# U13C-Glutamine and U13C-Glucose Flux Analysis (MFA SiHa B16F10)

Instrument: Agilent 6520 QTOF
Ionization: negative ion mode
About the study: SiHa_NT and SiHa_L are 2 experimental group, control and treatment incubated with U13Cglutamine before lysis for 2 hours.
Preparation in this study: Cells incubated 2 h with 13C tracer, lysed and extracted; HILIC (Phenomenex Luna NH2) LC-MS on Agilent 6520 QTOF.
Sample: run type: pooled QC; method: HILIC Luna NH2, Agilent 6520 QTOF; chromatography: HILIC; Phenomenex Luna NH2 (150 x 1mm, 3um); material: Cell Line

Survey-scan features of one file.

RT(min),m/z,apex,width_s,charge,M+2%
23.92,336.900,1.2e5,387,1,-
23.92,318.889,8.5e3,380,-,-
24.01,579.816,8.4e3,351,-,-
24.12,578.817,1.7e4,353,-,-
24.14,596.821,4.4e3,216,-,-
24.21,214.915,5.7e3,173,-,-
24.27,638.784,6.4e3,337,-,-
24.61,656.793,7.0e3,325,-,-
24.61,413.853,5.4e3,21,-,-
24.64,596.814,4.4e3,138,-,-
24.72,397.866,2.3e4,383,-,-
24.87,413.856,5.3e3,8,-,-
24.89,234.923,9.9e3,238,-,-
25.02,415.875,6.0e3,305,-,-
25.11,413.873,5.6e3,15,-,-
25.22,395.869,1.8e4,382,-,-
25.31,473.846,1.4e4,331,-,-
25.37,232.926,6.9e4,424,-,-
25.41,416.874,4.6e3,382,-,-
25.64,456.833,2.0e4,333,-,-
25.67,413.826,5.8e3,16,-,-
25.69,306.078,4.8e3,60,-,-
25.71,214.917,5.6e3,14,-,-
25.87,415.875,6.1e3,78,-,-
25.92,413.827,6.2e3,9,-,-
25.92,413.875,5.8e3,9,-,-
25.96,475.843,2.0e4,332,-,-
25.99,457.833,7.4e3,331,-,-
26.14,414.875,2.0e4,383,-,-
26.14,194.940,4.4e3,76,-,-
26.16,474.843,5.6e4,332,-,-
26.16,214.915,5.4e3,28,-,-
26.22,980.017,5.4e5,4,1,5
26.22,1040.040,2.9e5,4,1,-
26.22,805.986,2.4e5,4,1,-
26.22,955.972,2.0e5,4,1,33
26.22,966.001,1.7e5,4,1,-
26.22,119.036,1.2e5,4,1,-
26.22,982.993,4.4e4,4,-,-
26.22,999.921,3.9e4,4,-,-
26.22,1001.919,3.8e4,4,-,-
26.22,705.991,2.1e4,4,-,-
26.29,477.841,4.7e3,326,-,-
26.31,413.873,5.5e3,17,-,-
26.52,594.777,6.6e3,205,-,-
26.57,396.866,7.5e4,383,-,-
26.57,455.836,5.1e3,332,-,-
26.59,398.864,1.8e4,380,-,-
26.61,413.827,6.0e3,11,-,-
26.62,413.851,6.1e3,10,-,-
26.64,536.808,8.3e3,277,-,-
26.64,413.874,5.2e3,10,-,-
26.66,534.810,2.5e4,317,-,-
26.66,476.841,1.6e4,331,-,-
26.66,458.831,6.0e3,335,-,-
26.67,552.818,9.2e3,223,-,-
26.72,156.947,1.3e4,491,-,-
26.74,535.809,1.1e4,281,-,-
26.76,412.826,2.0e4,283,1,-
26.76,274.882,1.7e4,380,-,-
26.76,533.813,6.1e3,276,-,-
26.79,154.949,1.5e5,552,-,-
26.79,233.925,1.4e4,348,-,-
26.79,372.868,8.9e3,222,1,23
26.79,214.916,6.7e3,90,-,-
26.79,413.873,5.2e3,15,-,-
26.79,432.834,4.5e3,203,-,-
26.81,172.959,2.5e5,549,-,-
26.81,352.859,3.1e4,243,-,-
26.81,173.959,2.6e4,545,-,-
26.81,294.891,2.0e4,288,-,-
26.81,311.903,1.0e4,264,-,-
26.81,354.857,7.5e3,226,-,-
26.82,292.893,1.1e5,290,-,-
26.82,550.769,4.6e3,173,-,-
26.84,490.802,9.7e3,200,-,-
26.84,312.900,8.6e3,323,-,-
26.86,232.926,8.6e4,120,-,-
26.86,370.870,3.8e4,228,1,-
26.86,136.938,3.8e4,550,-,-
26.86,174.957,2.1e4,559,-,-
26.86,196.906,5.0e3,170,-,-
26.87,310.903,4.6e4,274,-,-
26.87,155.948,1.8e4,439,-,-
26.87,430.836,1.5e4,210,1,-
26.87,137.938,4.8e3,359,-,-
26.89,293.892,2.4e4,261,-,-
26.91,353.859,8.2e3,95,-,-
26.92,234.924,1.2e4,116,-,-
27.11,235.183,9.0e3,19,-,-
27.11,349.026,5.1e3,20,-,-
27.12,248.975,6.7e3,26,-,-
27.14,349.075,4.5e3,21,-,-
27.16,59.017,3.6e4,19,1,-
27.17,211.082,4.4e4,18,1,6
27.17,289.059,3.8e4,19,1,-
27.19,271.103,6.1e4,19,1,7
27.19,93.037,2.2e4,19,1,-
27.26,312.987,4.5e3,235,-,-
27.29,265.150,2.1e4,21,-,-
